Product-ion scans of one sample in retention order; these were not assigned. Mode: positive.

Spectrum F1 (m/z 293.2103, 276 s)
M/Z	abundance
79.0548	30
81.0704	43
83.0861	20
91.0557	22
93.0704	44
95.0496	40
95.0860	44
99.0808	23
105.0703	33
107.0495	31
107.0859	58
109.1015	34
119.0857	39
121.1013	36
123.0807	22
125.0963	36
131.0856	21
133.1012	38
137.0961	35
145.1011	23
147.1168	32
149.0960	58
151.1117	58
163.1117	28
195.1014	30
275.2003	100
276.2038	28
277.2203	24

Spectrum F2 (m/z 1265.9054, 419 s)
M/Z	abundance
89.0584	2
133.0838	2
309.2793	5
310.2817	4
311.2820	2
683.3845	7
684.3823	2
965.6375	79
966.6409	45
967.6404	7
1265.9041	100

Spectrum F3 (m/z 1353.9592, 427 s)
M/Z	abundance
83.0812	1
89.0606	5
133.0873	1
156.0535	1
283.2655	5
309.2817	7
310.2837	4
311.2890	2
594.1998	1
605.5137	1
628.4974	1
727.4178	4
935.9008	1
965.6365	5
966.6508	2
1009.6637	31
1010.6703	17
1011.6937	2
1053.6948	8
1054.7002	4
1055.6982	2
1063.8801	1
1353.9564	100

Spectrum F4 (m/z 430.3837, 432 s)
M/Z	abundance
81.0705	2
85.0289	4
85.1016	2
95.0860	3
109.1014	2
136.0885	3
149.0960	2
163.1116	4
164.0831	26
165.0909	74
166.0943	11
177.0906	3
191.1063	3
205.1222	7
311.2940	100
312.2973	24
430.3822	74

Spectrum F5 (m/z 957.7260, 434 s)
M/Z	abundance
87.0433	2
89.0588	9
95.0847	2
133.0860	5
255.2314	3
309.2784	10
310.2806	3
311.2942	3
339.3245	2
393.2086	5
395.3873	1
675.4647	67
676.4683	27
677.4733	3
923.6110	2
924.1099	2
957.7210	100

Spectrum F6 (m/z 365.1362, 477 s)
M/Z	abundance
84.9608	7
90.9783	100
177.2014	7
220.9385	39
224.9404	12
298.3371	7
320.2987	13
336.8073	8
338.8087	23
343.8863	10

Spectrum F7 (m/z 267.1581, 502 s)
M/Z	abundance
80.9806	4
81.0710	4
99.0457	20
107.0867	5
109.0658	6
109.1024	5
121.1025	7
123.0818	6
124.0300	4
133.1029	4
141.0932	5
209.1194	10
216.8906	43
220.9086	6
231.1395	5
234.9053	23
244.8861	86
245.8892	7
249.1510	7
267.1610	100

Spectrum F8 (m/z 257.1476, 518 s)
M/Z	abundance
85.1027	3
89.0609	4
95.0507	2
95.0873	4
97.0659	3
111.0815	3
140.0681	100
141.0732	11
234.9557	18
253.8835	3
257.1505	11

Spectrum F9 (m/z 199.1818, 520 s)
M/Z	abundance
83.0870	8
88.9689	16
93.0712	5
95.0506	15
100.0761	21
106.9935	12
113.9654	11
114.0562	8
114.9729	11
125.0031	21
125.9615	16
128.9508	100
131.9756	8
135.9471	34
140.0468	31
146.9613	77
153.9560	29
155.0721	11
155.9746	18
158.0029	15
158.9613	45
176.0162	10
176.9742	17
176.9857	10
177.9562	17
181.0885	10
194.9465	35
199.1835	34

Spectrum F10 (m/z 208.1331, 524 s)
M/Z	abundance
84.9611	16
91.0554	7
93.0712	6
95.0503	5
95.0867	6
105.0712	7
107.0502	6
107.0870	15
109.0658	6
119.0872	7
121.0665	16
123.0823	16
133.1026	14
149.0597	98
149.0979	15
149.1339	6
150.0648	12
151.0406	7
151.1132	8
174.9879	20
177.0571	20
184.9693	100
185.9305	22
191.0724	9
191.1454	8
192.1051	16
203.9383	78
208.1367	71

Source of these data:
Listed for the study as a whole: Homo sapiens, environmental samples
Mass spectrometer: Orbitrap (Q-Exactive)
Study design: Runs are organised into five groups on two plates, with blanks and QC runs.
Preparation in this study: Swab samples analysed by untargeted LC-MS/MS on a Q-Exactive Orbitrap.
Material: swab
Repository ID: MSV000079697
